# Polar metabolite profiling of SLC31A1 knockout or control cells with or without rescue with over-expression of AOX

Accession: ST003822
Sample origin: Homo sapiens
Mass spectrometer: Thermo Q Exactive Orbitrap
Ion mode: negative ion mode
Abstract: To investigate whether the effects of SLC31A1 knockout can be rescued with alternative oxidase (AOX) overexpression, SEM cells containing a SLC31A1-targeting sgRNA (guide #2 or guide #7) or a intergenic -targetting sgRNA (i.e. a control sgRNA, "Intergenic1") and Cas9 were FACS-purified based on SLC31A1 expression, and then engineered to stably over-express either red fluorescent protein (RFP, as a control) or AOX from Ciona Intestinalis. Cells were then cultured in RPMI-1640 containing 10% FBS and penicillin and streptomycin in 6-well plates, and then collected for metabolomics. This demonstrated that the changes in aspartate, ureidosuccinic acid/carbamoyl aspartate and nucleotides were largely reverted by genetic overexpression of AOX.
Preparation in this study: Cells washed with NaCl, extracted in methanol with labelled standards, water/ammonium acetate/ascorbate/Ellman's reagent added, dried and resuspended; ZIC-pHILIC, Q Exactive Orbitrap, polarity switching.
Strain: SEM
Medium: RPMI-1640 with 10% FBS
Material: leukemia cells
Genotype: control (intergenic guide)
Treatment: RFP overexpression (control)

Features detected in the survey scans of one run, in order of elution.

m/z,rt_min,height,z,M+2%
129.092,10.13,1.1e5,-,-
247.031,10.13,9.9e4,-,-
121.041,10.13,8.2e4,-,-
310.989,10.13,7.5e4,-,-
426.098,10.13,7.4e4,-,-
160.025,10.13,6.8e4,-,-
549.094,10.15,1.1e5,-,-
478.090,10.15,6.6e4,-,-
455.085,10.16,2.4e5,-,-
257.982,10.16,2.4e5,-,-
139.004,10.16,1.0e5,-,-
156.001,10.16,9.5e4,-,-
144.030,10.16,8.7e4,-,-
143.035,10.16,8.3e4,-,-
363.069,10.16,6.7e4,-,-
185.119,10.16,6.5e4,-,-
191.011,10.18,9.4e4,-,-
87.045,10.18,8.5e4,-,-
288.918,10.18,7.5e4,-,-
204.999,10.18,6.8e4,-,-
302.052,10.21,3.7e5,-,-
262.057,10.21,1.4e5,-,-
232.046,10.21,1.2e5,-,-
116.983,10.21,1.1e5,-,-
325.079,10.21,1.0e5,-,-
276.073,10.21,9.1e4,-,-
411.079,10.21,7.6e4,-,-
154.994,10.21,7.4e4,-,-
153.946,10.21,7.1e4,-,-
407.009,10.23,1.7e5,-,-
399.057,10.23,1.4e5,-,-
171.067,10.23,1.4e5,-,-
593.101,10.23,1.3e5,-,-
338.045,10.23,1.1e5,-,-
94.030,10.23,9.1e4,-,-
370.035,10.23,6.8e4,-,-
103.004,10.26,9.2e5,-,-
205.036,10.26,1.3e5,-,-
287.041,10.26,1.0e5,-,-
128.007,10.26,8.9e4,-,-
140.035,10.26,8.9e4,-,-
107.999,10.26,8.7e4,-,-
169.008,10.26,7.9e4,-,-
421.100,10.26,7.0e4,-,-
124.040,10.26,6.4e4,-,-
351.094,10.28,1.4e5,-,-
337.042,10.29,6.9e5,-,-
106.023,10.29,4.4e5,-,-
369.032,10.29,4.0e5,-,-
387.042,10.29,2.2e5,-,-
385.027,10.29,1.7e5,-,-
527.069,10.29,1.2e5,-,-
105.023,10.29,1.1e5,-,-
183.030,10.29,8.9e4,-,-
135.057,10.29,8.7e4,-,-
229.977,10.29,8.7e4,-,-
78.959,10.31,3.1e5,-,-
107.024,10.31,1.2e5,-,-
463.074,10.34,1.6e5,-,-
355.016,10.34,1.2e5,-,-
114.020,10.34,1.1e5,-,-
501.073,10.34,8.6e4,-,-
329.052,10.34,8.3e4,-,-
127.040,10.34,8.2e4,-,-
367.070,10.34,8.0e4,-,-
391.013,10.34,7.8e4,-,-
524.000,10.34,7.8e4,-,-
407.084,10.36,6.8e5,-,-
293.052,10.36,5.1e5,1,-
459.079,10.36,1.7e5,-,-
394.033,10.36,5.4e5,-,-
362.006,10.36,4.9e5,-,-
376.021,10.36,4.1e5,-,-
261.949,10.36,2.9e5,-,-
322.045,10.36,2.5e5,-,-
154.004,10.36,1.4e5,-,-
421.063,10.36,1.3e5,1,-
279.073,10.36,1.2e5,-,-
410.988,10.36,1.2e5,-,-
288.997,10.36,1.2e5,-,-
305.033,10.36,1.2e5,-,-
432.087,10.36,1.1e5,-,-
203.001,10.36,1.0e5,-,-
108.992,10.36,9.3e4,-,-
172.958,10.36,9.3e4,-,-
198.061,10.36,8.2e4,-,-
271.046,10.36,8.2e4,-,-
129.039,10.36,7.7e4,-,-
460.901,10.36,7.0e4,-,-
291.017,10.36,7.0e4,-,-
231.015,10.36,6.8e4,-,-
154.047,10.36,6.7e4,-,-
333.060,10.39,3.8e5,-,-
233.030,10.39,1.4e5,-,-
441.070,10.39,1.4e5,-,-
465.091,10.39,1.2e5,-,-
182.059,10.39,1.0e5,-,-
198.004,10.39,7.9e4,-,-
296.071,10.39,7.6e4,-,-
361.042,10.39,6.7e4,-,-
